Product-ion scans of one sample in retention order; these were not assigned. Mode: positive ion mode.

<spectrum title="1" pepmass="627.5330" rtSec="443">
<mz>203.1771 341.3041 542.0202 624.0323 625.0318 627.5284</mz>
<intensity>70 91 70 999 220 112</intensity>
</spectrum>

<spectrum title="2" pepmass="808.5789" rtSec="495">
<mz>146.9820 184.0739 185.0754 341.3076 623.5007 624.5023 627.5353 628.5391 747.5032 806.5661 808.5826</mz>
<intensity>90 999 76 81 69 45 310 98 68 102 126</intensity>
</spectrum>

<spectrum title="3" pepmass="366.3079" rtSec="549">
<mz>86.0981 124.9980 184.0736 185.0768 264.2692 265.2740 284.2938</mz>
<intensity>45 108 999 54 806 159 45</intensity>
</spectrum>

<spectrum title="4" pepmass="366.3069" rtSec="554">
<mz>86.0963 124.9992 184.0732 185.0770 264.2690 265.2729 284.2934</mz>
<intensity>71 183 999 66 702 181 49</intensity>
</spectrum>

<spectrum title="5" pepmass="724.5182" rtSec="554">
<mz>120.9656 164.0085 184.0728 185.0731 279.2701 339.2869 390.2623 417.2404 441.2398 561.5150 681.4860 682.4810 721.5588 724.5217</mz>
<intensity>133 253 999 90 153 209 47 72 58 57 308 110 50 282</intensity>
</spectrum>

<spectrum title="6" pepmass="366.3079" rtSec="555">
<mz>82.0648 86.0971 124.9995 184.0735 185.0782 264.2693 265.2729</mz>
<intensity>31 53 171 999 42 687 146</intensity>
</spectrum>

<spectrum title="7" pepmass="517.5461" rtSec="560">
<mz>184.0728 517.5457</mz>
<intensity>105 999</intensity>
</spectrum>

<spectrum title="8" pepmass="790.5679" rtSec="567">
<mz>146.9830 184.0736 185.0771 263.2374 267.2707 337.2727 341.3056 350.2706 603.5347 604.5377 605.5418 653.5508 731.4987 732.5007 790.5726</mz>
<intensity>41 884 65 54 40 47 50 58 999 432 87 41 120 58 111</intensity>
</spectrum>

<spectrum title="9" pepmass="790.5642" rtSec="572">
<mz>184.0736 185.0768 603.5355 604.5391 731.4990 790.5721</mz>
<intensity>999 53 306 139 60 41</intensity>
</spectrum>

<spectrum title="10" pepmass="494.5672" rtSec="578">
<mz>494.5667</mz>
<intensity>999</intensity>
</spectrum>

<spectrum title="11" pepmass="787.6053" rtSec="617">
<mz>146.9814 184.0738 185.0775 603.5363 604.5376 784.5766 787.6050</mz>
<intensity>33 999 56 100 30 50 42</intensity>
</spectrum>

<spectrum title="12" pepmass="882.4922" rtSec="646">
<mz>184.0727 283.9980 303.9890 305.9802 306.9835 307.9804 577.5181 578.5273 603.5359 880.4982 882.4924</mz>
<intensity>31 69 68 999 131 68 42 44 37 31 591</intensity>
</spectrum>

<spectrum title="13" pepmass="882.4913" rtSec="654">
<mz>283.9989 303.9862 305.9814 306.9811 307.9808 880.4932 882.4968</mz>
<intensity>48 74 999 158 68 33 432</intensity>
</spectrum>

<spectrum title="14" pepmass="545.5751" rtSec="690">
<mz>543.4361 543.5603 545.5757</mz>
<intensity>47 165 999</intensity>
</spectrum>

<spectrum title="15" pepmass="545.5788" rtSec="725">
<mz>543.4194 543.5623 545.5790</mz>
<intensity>43 112 999</intensity>
</spectrum>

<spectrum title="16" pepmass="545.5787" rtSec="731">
<mz>543.4077 543.5672 545.5764</mz>
<intensity>49 104 999</intensity>
</spectrum>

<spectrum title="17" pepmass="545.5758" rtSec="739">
<mz>543.5601 545.5767</mz>
<intensity>105 999</intensity>
</spectrum>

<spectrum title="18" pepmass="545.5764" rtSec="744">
<mz>543.5596 545.5791</mz>
<intensity>91 999</intensity>
</spectrum>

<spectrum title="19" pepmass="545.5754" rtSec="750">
<mz>298.3463 543.5601 545.5782</mz>
<intensity>37 132 999</intensity>
</spectrum>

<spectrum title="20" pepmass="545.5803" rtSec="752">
<mz>543.5642 545.5763</mz>
<intensity>101 999</intensity>
</spectrum>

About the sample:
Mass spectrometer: maXis
Run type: blank
Method: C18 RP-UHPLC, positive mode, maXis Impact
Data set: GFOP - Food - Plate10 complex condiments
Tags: Global FoodOmics, GFOP, food, complex, condiment, metabolome
Accession: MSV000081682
